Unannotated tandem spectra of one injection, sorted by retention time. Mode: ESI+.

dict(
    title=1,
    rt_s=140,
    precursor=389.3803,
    ms2=[(209.073,750),(213.108,1000),(234.889,768),(251.062,947),(266.040,840),(275.971,750),(277.153,697),(305.085,768),(358.107,929),(371.185,697),(372.109,964),(373.204,786),(377.742,786),(380.862,732)]
)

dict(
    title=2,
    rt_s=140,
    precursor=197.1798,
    ms2=[(107.005,544),(108.938,446),(109.062,406),(138.024,317),(139.006,436),(151.036,614),(158.002,525),(163.114,525),(177.083,485),(179.115,673),(181.088,1000),(195.099,346)]
)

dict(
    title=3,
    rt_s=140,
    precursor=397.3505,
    ms2=[(167.072,678),(181.061,746),(221.056,899),(225.109,661),(227.960,678),(239.024,1000),(243.130,746),(253.087,729),(259.063,831),(282.174,797),(309.767,695),(383.468,847),(387.128,678),(395.192,1000)]
)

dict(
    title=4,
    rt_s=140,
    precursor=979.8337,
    ms2=[(206.048,100),(301.078,100),(318.087,86),(346.370,104),(347.122,84),(367.079,131),(438.974,98),(471.355,86),(501.158,1000),(502.161,350),(631.115,117),(686.225,106),(712.922,86),(745.455,140)]
)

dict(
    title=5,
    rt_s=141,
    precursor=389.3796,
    ms2=[(161.075,725),(163.073,710),(176.089,594),(178.130,638),(185.164,797),(187.100,594),(209.023,710),(234.986,710),(269.073,1000),(284.099,609),(301.063,609),(345.123,812),(387.656,551),(387.687,580)]
)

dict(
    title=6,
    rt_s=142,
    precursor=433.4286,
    ms2=[(106.027,678),(109.029,881),(125.057,898),(136.075,746),(149.057,865),(221.082,695),(257.164,1000),(344.022,848),(353.210,932),(365.046,796),(366.168,831),(395.080,949),(409.390,779),(431.175,779)]
)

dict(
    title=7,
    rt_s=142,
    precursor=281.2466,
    ms2=[(129.101,788),(185.170,682),(193.047,864),(207.063,773),(214.043,924),(219.093,682),(221.079,697),(223.060,1000),(224.095,682),(244.062,909),(253.039,697),(259.063,773),(265.142,727),(268.082,849)]
)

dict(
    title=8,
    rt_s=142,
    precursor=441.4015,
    ms2=[(181.091,1000),(183.096,880),(189.051,740),(218.878,860),(245.076,860),(283.110,680),(283.847,800),(299.144,700),(347.070,660),(352.111,660),(352.186,840),(358.047,680),(359.385,740),(403.142,860)]
)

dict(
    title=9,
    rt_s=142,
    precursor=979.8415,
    ms2=[(258.014,223),(305.151,207),(317.091,254),(337.057,228),(391.064,249),(500.204,228),(501.158,1000),(502.156,347),(502.176,218),(502.231,228),(761.155,285),(799.466,290),(847.279,207),(864.849,228)]
)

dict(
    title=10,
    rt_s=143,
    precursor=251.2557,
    ms2=[(101.953,616),(115.005,800),(116.055,533),(125.026,533),(143.025,550),(162.097,667),(177.929,983),(207.983,616),(210.089,1000),(217.103,850),(219.034,683),(222.080,916),(232.074,583),(247.152,700)]
)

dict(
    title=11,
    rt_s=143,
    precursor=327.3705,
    ms2=[(97.063,267),(107.052,290),(160.989,298),(194.909,382),(199.059,275),(203.843,328),(214.114,351),(243.024,321),(285.275,1000),(293.175,328),(305.081,305),(306.676,397),(324.952,267),(325.268,275)]
)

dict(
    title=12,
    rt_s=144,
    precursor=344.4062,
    ms2=[(111.041,197),(123.080,246),(133.086,381),(159.081,213),(177.117,205),(185.081,213),(197.060,205),(233.117,209),(247.126,201),(251.134,209),(275.100,213),(327.196,1000),(327.234,201),(328.201,287)]
)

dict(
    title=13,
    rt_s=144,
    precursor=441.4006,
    ms2=[(111.056,585),(130.993,792),(163.035,717),(182.058,604),(187.070,924),(259.034,679),(268.114,773),(295.103,773),(312.174,811),(321.307,623),(328.181,717),(337.185,623),(346.992,1000),(375.055,849)]
)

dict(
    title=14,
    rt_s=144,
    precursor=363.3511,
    ms2=[(83.880,404),(151.093,383),(167.076,426),(200.990,404),(205.072,415),(213.152,521),(255.053,521),(271.127,404),(273.145,447),(280.048,404),(283.037,415),(315.095,436),(317.020,415),(361.118,1000)]
)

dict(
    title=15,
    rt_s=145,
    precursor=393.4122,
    ms2=[(89.917,711),(97.082,846),(107.968,788),(132.061,961),(133.026,961),(165.135,731),(181.072,961),(195.098,846),(203.046,731),(251.071,923),(267.082,769),(274.070,1000),(304.922,769),(373.123,846)]
)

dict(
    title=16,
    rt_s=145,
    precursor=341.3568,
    ms2=[(133.082,778),(158.101,945),(177.112,630),(185.040,667),(222.062,1000),(246.005,778),(284.286,685),(291.005,982),(316.120,833),(320.163,963),(327.201,945),(339.098,667),(339.166,611),(339.281,722)]
)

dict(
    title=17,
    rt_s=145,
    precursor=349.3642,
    ms2=[(127.038,772),(155.066,825),(158.031,579),(183.085,579),(185.080,772),(202.221,1000),(203.083,632),(207.115,789),(236.076,789),(262.011,755),(269.119,650),(288.080,913),(298.174,737),(347.218,650)]
)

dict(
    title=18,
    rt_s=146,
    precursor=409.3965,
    ms2=[(124.998,653),(136.065,723),(151.098,723),(175.090,653),(177.073,709),(217.100,681),(270.135,639),(280.105,681),(305.037,667),(308.934,764),(341.113,903),(343.130,820),(347.193,611),(347.660,1000)]
)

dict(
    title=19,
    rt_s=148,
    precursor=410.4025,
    ms2=[(99.041,926),(119.047,833),(133.088,815),(167.033,1000),(205.027,722),(211.068,778),(223.096,722),(299.085,926),(320.106,963),(327.997,815),(378.950,815),(408.112,888),(408.200,741),(408.678,741)]
)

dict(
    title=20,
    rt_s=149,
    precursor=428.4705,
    ms2=[(111.045,81),(176.152,81),(177.111,127),(238.099,93),(261.132,99),(262.127,78),(311.106,113),(349.190,95),(388.201,104),(410.131,78),(411.221,1000),(412.225,340),(413.227,129),(426.141,85)]
)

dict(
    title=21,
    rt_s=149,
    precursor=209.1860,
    ms2=[(109.073,694),(113.048,710),(123.044,694),(131.043,662),(165.025,758),(170.975,677),(188.089,1000),(193.080,742),(195.115,177),(207.135,694)]
)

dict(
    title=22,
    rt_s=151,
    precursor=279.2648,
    ms2=[(103.053,419),(119.902,500),(120.082,1000),(123.042,593),(141.049,535),(159.008,535),(190.968,570),(221.118,547),(241.018,593),(243.117,593),(261.136,430),(263.201,535),(263.243,558),(277.099,489)]
)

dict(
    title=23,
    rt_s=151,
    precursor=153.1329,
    ms2=[(93.034,606),(107.068,1000),(109.027,738),(110.034,672),(113.966,557),(124.834,524),(125.057,639),(126.071,656),(137.021,738),(140.040,639)]
)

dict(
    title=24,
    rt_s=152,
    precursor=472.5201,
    ms2=[(133.087,96),(254.973,111),(257.844,111),(277.109,105),(299.147,107),(313.219,94),(356.892,128),(361.054,96),(370.732,92),(434.159,94),(455.245,1000),(456.253,268),(456.309,126),(457.261,146)]
)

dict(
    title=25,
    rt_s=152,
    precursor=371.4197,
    ms2=[(99.884,268),(123.047,293),(133.086,1000),(159.088,318),(182.956,268),(213.047,318),(283.170,293),(293.059,268),(308.158,287),(322.092,312),(328.076,382),(337.166,255),(351.126,306),(369.286,306)]
)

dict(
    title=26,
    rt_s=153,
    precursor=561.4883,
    ms2=[(140.023,695),(244.979,780),(247.061,881),(247.133,729),(270.056,831),(283.124,1000),(363.144,678),(363.170,881),(419.069,712),(430.031,712),(484.250,729),(507.668,746),(510.294,712),(554.788,729)]
)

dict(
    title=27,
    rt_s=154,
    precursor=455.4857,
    ms2=[(133.086,1000),(151.093,981),(196.125,943),(199.101,1000),(241.139,773),(251.083,755),(264.041,773),(275.971,773),(277.149,811),(297.106,830),(335.181,755),(397.246,773),(401.158,924),(408.834,943)]
)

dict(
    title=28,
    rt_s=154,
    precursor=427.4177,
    ms2=[(147.166,462),(159.113,415),(173.078,443),(184.072,472),(211.103,462),(217.121,425),(237.105,425),(265.144,453),(323.171,443),(356.703,434),(384.333,557),(407.210,528),(410.187,557),(411.221,1000)]
)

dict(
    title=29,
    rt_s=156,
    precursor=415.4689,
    ms2=[(145.047,741),(163.068,1000),(177.113,879),(183.109,862),(201.125,776),(221.139,965),(223.095,741),(224.059,879),(273.718,776),(288.107,896),(361.163,793),(372.223,914),(388.173,793),(396.196,983)]
)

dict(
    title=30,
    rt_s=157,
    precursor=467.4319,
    ms2=[(100.079,860),(137.098,625),(188.971,1000),(198.117,672),(227.030,641),(233.081,703),(242.144,797),(250.069,656),(255.122,610),(281.132,719),(343.111,688),(391.095,594),(406.652,781),(465.163,641)]
)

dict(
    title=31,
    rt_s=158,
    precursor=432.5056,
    ms2=[(133.087,199),(176.818,74),(177.109,140),(181.055,165),(261.959,74),(265.160,108),(283.166,64),(303.078,103),(313.071,69),(351.137,78),(388.102,64),(393.136,70),(415.252,1000),(416.260,193)]
)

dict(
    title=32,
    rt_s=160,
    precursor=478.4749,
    ms2=[(110.068,691),(115.041,630),(136.939,556),(137.057,679),(150.069,630),(194.090,642),(206.068,630),(241.046,580),(242.140,580),(277.105,667),(295.101,556),(309.105,593),(315.125,1000),(330.165,617)]
)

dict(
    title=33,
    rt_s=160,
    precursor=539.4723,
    ms2=[(121.996,700),(125.059,984),(133.062,633),(151.048,867),(179.066,783),(181.055,717),(191.072,867),(267.150,684),(297.167,667),(313.099,767),(324.098,1000),(346.151,750),(395.985,867),(451.150,650)]
)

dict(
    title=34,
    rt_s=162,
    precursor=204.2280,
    ms2=[(82.961,217),(123.009,201),(123.080,233),(141.047,376),(158.116,1000),(159.129,270),(161.149,185),(173.056,243),(181.946,217),(188.969,196),(202.174,159)]
)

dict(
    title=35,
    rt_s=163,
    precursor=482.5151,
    ms2=[(135.044,595),(137.061,1000),(177.956,674),(187.095,595),(195.085,618),(249.057,562),(273.077,595),(283.093,1000),(285.124,629),(313.107,573),(379.124,652),(391.116,595),(453.132,663),(464.169,876)]
)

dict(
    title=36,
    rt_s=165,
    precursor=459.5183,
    ms2=[(133.083,1000),(140.037,338),(193.096,424),(210.080,410),(221.136,345),(238.056,367),(252.998,353),(289.053,324),(321.121,324),(339.116,353),(369.083,331),(371.225,503),(372.235,331),(422.276,367)]
)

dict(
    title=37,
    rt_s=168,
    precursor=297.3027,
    ms2=[(116.059,214),(141.105,232),(169.078,201),(200.076,210),(217.123,241),(223.115,214),(239.087,1000),(241.082,223),(249.084,241),(257.070,214),(258.076,357),(261.830,299),(280.134,339),(295.147,214)]
)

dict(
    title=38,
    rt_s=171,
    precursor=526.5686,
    ms2=[(123.043,628),(141.053,590),(181.040,615),(181.058,667),(185.084,1000),(219.099,641),(275.040,744),(304.110,615),(319.121,654),(381.060,654),(432.089,667),(449.180,615),(481.766,654),(499.252,757)]
)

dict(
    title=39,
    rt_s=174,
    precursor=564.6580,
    ms2=[(133.085,127),(177.112,139),(194.108,132),(221.137,164),(283.152,125),(323.148,182),(353.220,180),(371.226,134),(448.188,125),(477.017,175),(544.310,164),(547.331,1000),(548.331,568),(549.336,168)]
)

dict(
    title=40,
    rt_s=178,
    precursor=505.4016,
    ms2=[(133.104,620),(137.101,662),(139.102,592),(165.126,803),(171.121,1000),(175.000,733),(191.139,986),(251.131,662),(296.098,845),(329.067,620),(336.151,690),(372.142,634),(499.001,803),(502.211,747)]
)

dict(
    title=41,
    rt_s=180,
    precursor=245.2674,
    ms2=[(97.104,505),(120.064,445),(124.040,434),(125.098,424),(129.090,536),(144.112,414),(151.064,414),(171.101,1000),(195.057,536),(203.043,455),(207.132,445),(211.129,849),(225.148,525),(243.145,424)]
)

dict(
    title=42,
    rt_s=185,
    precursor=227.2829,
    ms2=[(105.068,131),(109.101,206),(111.068,143),(123.116,247),(125.097,138),(126.104,131),(127.112,174),(133.104,138),(151.108,351),(173.135,177),(209.117,140),(209.152,1000),(214.101,160),(225.135,235)]
)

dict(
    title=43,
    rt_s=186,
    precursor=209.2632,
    ms2=[(95.046,361),(119.895,454),(121.100,443),(133.099,495),(135.082,814),(137.095,1000),(147.114,268),(153.087,495),(154.110,474),(176.952,474),(178.074,423),(183.084,495),(191.143,516),(193.100,474)]
)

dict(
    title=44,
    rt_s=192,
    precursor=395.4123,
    ms2=[(144.079,331),(150.151,370),(155.069,299),(177.114,357),(197.049,305),(199.096,299),(211.090,734),(230.114,409),(267.099,318),(300.146,357),(351.208,305),(380.217,318),(393.186,1000),(393.704,825)]
)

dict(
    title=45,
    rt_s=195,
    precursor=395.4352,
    ms2=[(188.102,407),(221.139,386),(224.090,469),(232.132,1000),(243.146,655),(276.150,690),(347.167,372),(363.079,365),(377.324,365),(384.237,517),(384.735,393),(389.193,386),(392.751,414),(393.123,517)]
)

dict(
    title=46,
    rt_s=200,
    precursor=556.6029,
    ms2=[(111.044,460),(197.078,335),(257.079,375),(273.183,381),(375.193,352),(481.258,733),(501.286,364),(534.291,375),(539.189,358),(545.316,1000),(545.817,409),(553.827,994),(554.210,352),(554.337,676)]
)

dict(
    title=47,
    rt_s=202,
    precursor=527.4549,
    ms2=[(125.061,67),(133.100,70),(153.053,127),(154.059,104),(155.067,84),(177.113,106),(181.048,1000),(182.049,179),(185.080,199),(199.060,91),(325.092,138),(329.102,72),(343.100,448),(344.102,64)]
)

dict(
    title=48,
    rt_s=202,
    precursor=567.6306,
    ms2=[(124.026,810),(161.056,778),(247.134,842),(284.181,889),(331.173,857),(359.110,794),(369.145,857),(374.066,921),(404.730,937),(437.259,984),(448.257,921),(492.271,1000),(556.665,905),(563.809,953)]
)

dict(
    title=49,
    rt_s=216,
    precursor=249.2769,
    ms2=[(101.082,712),(111.076,757),(126.927,561),(134.066,682),(153.020,576),(167.109,1000),(191.148,606),(193.095,697),(198.999,485),(210.988,576),(227.139,803),(230.175,757),(235.836,651),(247.134,621)]
)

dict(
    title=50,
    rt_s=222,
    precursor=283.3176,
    ms2=[(107.049,1000),(147.085,301),(148.988,283),(162.062,364),(167.140,272),(195.080,330),(205.082,439),(211.073,717),(223.064,289),(226.049,301),(235.073,295),(247.242,283),(249.152,347),(281.177,572)]
)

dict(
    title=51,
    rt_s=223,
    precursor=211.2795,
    ms2=[(107.084,341),(115.057,430),(119.083,385),(123.864,348),(135.114,667),(148.120,415),(149.127,341),(160.055,363),(163.006,341),(170.974,393),(173.114,370),(175.150,474),(190.080,378),(193.158,1000)]
)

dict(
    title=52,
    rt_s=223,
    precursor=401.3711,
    ms2=[(157.063,424),(167.068,744),(215.036,488),(217.084,432),(217.125,504),(315.096,432),(319.092,488),(319.659,448),(328.207,464),(383.150,1000),(383.178,576),(399.175,544),(399.205,496),(399.237,656)]
)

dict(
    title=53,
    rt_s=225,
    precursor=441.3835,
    ms2=[(102.067,596),(124.083,644),(133.086,1000),(139.077,577),(144.075,933),(151.077,539),(180.084,567),(199.120,587),(208.056,529),(221.143,539),(342.655,539),(391.214,664),(427.149,548),(431.197,616)]
)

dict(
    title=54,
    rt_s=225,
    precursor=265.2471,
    ms2=[(127.055,278),(129.089,272),(145.063,267),(151.052,389),(157.058,294),(173.059,745),(174.061,306),(205.083,1000),(205.103,294),(206.091,283),(235.085,267),(244.078,261),(247.118,267),(263.134,428)]
)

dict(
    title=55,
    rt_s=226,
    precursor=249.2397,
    ms2=[(126.945,400),(127.075,708),(136.113,1000),(176.056,662),(193.115,369),(213.109,692),(229.156,492),(232.075,600),(247.096,508)]
)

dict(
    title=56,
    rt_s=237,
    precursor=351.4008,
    ms2=[(183.078,345),(204.032,331),(233.073,318),(235.106,351),(247.127,305),(254.085,345),(275.070,417),(290.145,311),(296.072,305),(300.209,417),(319.744,351),(349.158,417),(349.197,1000),(349.228,351)]
)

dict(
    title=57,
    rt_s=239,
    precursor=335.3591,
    ms2=[(139.023,805),(167.070,597),(183.097,402),(210.113,646),(238.044,390),(239.037,756),(248.104,402),(272.105,390),(290.169,1000),(308.075,366),(313.146,415),(333.127,634),(333.169,549),(333.210,402)]
)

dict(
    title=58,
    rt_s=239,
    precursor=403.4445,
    ms2=[(125.056,317),(181.089,359),(182.127,338),(205.088,500),(207.142,317),(213.118,331),(214.002,324),(217.104,366),(221.133,408),(227.131,331),(284.194,430),(339.070,394),(356.107,394),(387.199,1000)]
)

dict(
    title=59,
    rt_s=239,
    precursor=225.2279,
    ms2=[(88.877,803),(114.995,964),(141.954,910),(153.956,785),(171.101,768),(179.059,785),(180.078,1000),(182.984,857),(183.102,785),(184.173,893),(191.141,768),(207.144,803),(217.097,1000),(223.091,857)]
)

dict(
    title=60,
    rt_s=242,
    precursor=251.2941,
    ms2=[(103.938,787),(109.061,600),(125.095,562),(172.954,587),(192.968,525),(193.969,537),(200.985,537),(204.108,600),(209.004,525),(211.083,550),(217.121,512),(233.075,587),(249.105,675),(249.144,1000)]
)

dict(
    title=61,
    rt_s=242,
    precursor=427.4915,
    ms2=[(185.060,1000),(191.778,877),(226.087,615),(262.121,754),(275.126,708),(297.154,831),(325.117,708),(349.279,631),(372.224,631),(387.111,754),(392.123,846),(407.198,677),(416.717,831),(425.215,723)]
)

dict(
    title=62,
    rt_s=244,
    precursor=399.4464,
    ms2=[(151.005,786),(165.090,821),(203.072,786),(235.191,786),(258.145,858),(280.165,947),(287.274,696),(303.087,947),(325.292,893),(365.266,768),(383.206,1000),(383.253,715),(385.215,821),(395.060,732)]
)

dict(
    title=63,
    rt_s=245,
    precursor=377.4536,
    ms2=[(134.998,371),(196.112,362),(200.058,405),(200.151,371),(211.080,457),(221.100,448),(233.157,362),(241.158,474),(250.085,354),(253.090,457),(256.240,422),(284.126,371),(357.172,414),(359.243,1000)]
)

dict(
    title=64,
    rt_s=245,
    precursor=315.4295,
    ms2=[(108.086,49),(111.040,49),(163.120,49),(185.791,49),(205.118,59),(212.041,51),(212.200,1000),(213.202,126),(221.059,49),(221.151,63),(237.105,62),(291.155,59),(295.185,62),(313.157,211)]
)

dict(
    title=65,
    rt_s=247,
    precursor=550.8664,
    ms2=[(123.085,384),(165.072,447),(177.110,572),(210.113,358),(221.133,1000),(232.138,390),(289.088,396),(309.177,371),(401.748,440),(515.697,396),(534.817,371),(549.079,421),(549.256,390),(549.301,547)]
)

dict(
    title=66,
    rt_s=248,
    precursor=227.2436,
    ms2=[(128.120,1000),(129.090,1000),(139.109,872),(162.833,575),(177.039,681),(180.142,809),(185.984,915),(206.077,404),(208.162,830),(209.151,617),(209.171,639),(209.191,660),(211.132,724),(224.117,554)]
)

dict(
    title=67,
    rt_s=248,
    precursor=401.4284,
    ms2=[(118.071,1000),(119.063,879),(125.095,833),(172.104,743),(210.113,864),(213.109,773),(310.924,788),(335.233,758),(342.025,712),(345.241,773),(350.113,743),(364.221,940),(365.236,727),(367.212,788)]
)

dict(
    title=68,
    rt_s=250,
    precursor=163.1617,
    ms2=[(100.970,408),(105.032,898),(116.974,459),(121.969,541),(131.053,510),(132.051,388),(139.982,367),(143.014,459),(161.103,1000)]
)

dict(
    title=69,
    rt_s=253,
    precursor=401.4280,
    ms2=[(163.023,905),(172.102,1000),(214.132,868),(215.144,868),(217.160,981),(218.072,755),(237.041,924),(241.112,943),(296.133,943),(340.118,830),(351.119,792),(365.266,924),(369.224,943),(387.249,1000)]
)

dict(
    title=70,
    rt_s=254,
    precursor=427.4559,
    ms2=[(133.096,827),(138.084,793),(159.124,827),(180.075,1000),(183.138,931),(207.056,776),(225.083,897),(245.142,914),(251.163,931),(291.203,776),(312.052,914),(373.200,897),(395.203,862),(425.251,897)]
)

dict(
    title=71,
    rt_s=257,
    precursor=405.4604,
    ms2=[(120.145,79),(125.096,127),(148.954,92),(155.058,92),(162.063,77),(171.100,88),(217.141,179),(218.147,77),(293.207,123),(333.081,83),(369.220,192),(385.215,94),(387.236,1000),(388.251,139)]
)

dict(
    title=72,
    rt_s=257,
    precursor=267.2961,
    ms2=[(88.979,784),(105.977,600),(131.006,900),(183.028,567),(193.145,500),(201.050,800),(206.904,617),(209.108,733),(221.039,1000),(229.216,533),(231.139,867),(239.041,750),(249.146,733),(256.824,667)]
)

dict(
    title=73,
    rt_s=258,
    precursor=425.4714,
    ms2=[(107.084,446),(111.078,427),(125.092,491),(130.063,500),(157.121,418),(167.083,500),(172.048,418),(177.981,437),(248.168,446),(288.149,609),(367.214,446),(375.103,491),(395.208,464),(423.231,1000)]
)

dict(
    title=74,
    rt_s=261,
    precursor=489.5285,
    ms2=[(93.064,429),(112.049,340),(117.066,327),(154.169,327),(227.124,365),(301.158,327),(314.119,327),(335.234,391),(367.225,327),(369.023,314),(471.256,1000),(472.388,461),(473.248,333),(487.300,321)]
)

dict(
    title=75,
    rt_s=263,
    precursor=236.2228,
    ms2=[(123.046,917),(155.028,683),(155.092,1000),(161.979,433),(165.019,650),(166.020,650),(168.010,700),(177.055,550),(179.038,567),(209.057,884),(214.098,600),(227.058,633),(231.057,700),(234.082,617)]
)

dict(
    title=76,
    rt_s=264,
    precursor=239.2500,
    ms2=[(119.083,736),(128.987,641),(156.005,623),(162.108,812),(171.080,717),(178.009,1000),(187.109,660),(197.108,566),(201.132,755),(208.065,698),(220.099,830),(233.149,774),(237.140,792),(237.216,679)]
)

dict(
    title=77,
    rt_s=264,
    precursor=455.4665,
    ms2=[(152.059,559),(180.105,387),(181.078,496),(188.101,478),(222.081,522),(236.072,504),(239.121,1000),(241.129,459),(254.143,387),(309.155,550),(419.436,423),(421.272,387),(453.208,397),(453.245,694)]
)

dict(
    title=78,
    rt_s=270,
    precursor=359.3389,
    ms2=[(121.061,1000),(137.058,790),(151.057,807),(163.006,912),(167.070,807),(221.110,807),(222.114,842),(235.064,895),(249.102,912),(251.119,754),(297.111,790),(320.111,772),(321.151,877),(357.186,1000)]
)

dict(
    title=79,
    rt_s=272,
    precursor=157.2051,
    ms2=[(103.094,1000),(109.099,673),(114.035,959),(122.103,531),(127.116,694),(137.015,347)]
)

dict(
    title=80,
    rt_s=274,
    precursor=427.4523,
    ms2=[(125.094,743),(138.058,714),(147.044,786),(186.090,657),(232.072,686),(235.061,929),(240.208,643),(254.952,829),(265.100,657),(303.091,829),(383.168,800),(406.180,700),(408.135,643),(425.205,1000)]
)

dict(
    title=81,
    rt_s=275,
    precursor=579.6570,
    ms2=[(123.052,675),(124.088,688),(168.106,818),(177.047,987),(181.049,831),(221.142,779),(223.061,714),(237.060,779),(259.154,688),(325.153,714),(385.263,701),(523.326,662),(543.537,1000),(577.337,870)]
)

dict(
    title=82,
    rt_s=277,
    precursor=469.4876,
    ms2=[(105.065,298),(125.100,287),(241.109,374),(246.125,281),(247.128,339),(273.091,263),(275.196,257),(313.178,298),(336.178,292),(356.126,374),(359.035,269),(376.985,327),(429.191,257),(467.252,1000)]
)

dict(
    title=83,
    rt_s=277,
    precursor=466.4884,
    ms2=[(134.999,598),(165.984,609),(169.119,609),(225.111,540),(266.142,644),(267.116,609),(323.176,598),(351.012,552),(365.203,552),(429.241,874),(449.915,713),(463.295,1000),(464.203,701),(464.315,862)]
)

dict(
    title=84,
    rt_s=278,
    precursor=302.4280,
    ms2=[(109.101,114),(137.902,108),(171.102,99),(177.105,103),(201.203,144),(228.055,114),(229.032,112),(236.235,325),(249.217,286),(250.152,101),(250.218,110),(266.246,1000),(267.250,378),(284.254,211)]
)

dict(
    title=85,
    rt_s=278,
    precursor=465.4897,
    ms2=[(193.129,460),(195.119,440),(203.141,440),(225.260,440),(227.130,510),(293.176,510),(303.181,480),(355.072,470),(357.099,470),(401.167,440),(433.215,630),(445.225,760),(463.223,1000),(463.266,670)]
)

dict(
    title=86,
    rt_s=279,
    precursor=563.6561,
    ms2=[(99.083,652),(124.081,652),(201.115,681),(232.129,681),(277.170,778),(282.894,681),(300.909,708),(379.214,695),(391.234,1000),(408.156,681),(477.279,695),(526.499,667),(549.295,695),(561.333,986)]
)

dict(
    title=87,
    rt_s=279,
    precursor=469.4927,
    ms2=[(93.067,566),(125.060,650),(137.024,759),(137.129,530),(154.102,723),(155.109,542),(167.119,518),(213.147,602),(327.176,530),(353.252,735),(416.133,783),(453.322,554),(467.266,1000),(467.359,771)]
)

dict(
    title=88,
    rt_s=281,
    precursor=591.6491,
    ms2=[(119.044,388),(143.049,388),(211.075,446),(215.130,455),(244.983,380),(315.199,430),(361.202,397),(364.157,397),(377.120,438),(393.220,413),(402.168,421),(417.145,471),(425.185,388),(589.293,1000)]
)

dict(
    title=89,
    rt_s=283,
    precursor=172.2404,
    ms2=[(89.089,960),(110.021,620),(114.052,1000),(114.087,800),(125.082,840),(128.946,640),(140.953,520),(142.123,920),(152.975,900),(155.077,680),(156.132,800)]
)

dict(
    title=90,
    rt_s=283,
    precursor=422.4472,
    ms2=[(158.816,577),(190.782,706),(225.098,612),(234.122,565),(249.143,624),(258.980,624),(265.943,565),(344.676,577),(384.189,518),(384.255,577),(387.210,624),(405.258,1000),(417.234,577),(420.239,930)]
)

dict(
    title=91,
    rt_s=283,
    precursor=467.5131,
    ms2=[(183.143,388),(212.007,403),(226.114,326),(233.121,434),(259.086,395),(333.287,357),(335.208,318),(393.887,388),(397.250,318),(409.195,341),(428.774,310),(445.174,380),(465.244,1000),(465.386,364)]
)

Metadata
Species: Homo sapiens
Instrument: maXis
Run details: material: skin swab; extract: ethanol-water (1:1); method: electrospray ionization (positive), C18 reverse phase, maXis Impact; clinical group: healthy
Project: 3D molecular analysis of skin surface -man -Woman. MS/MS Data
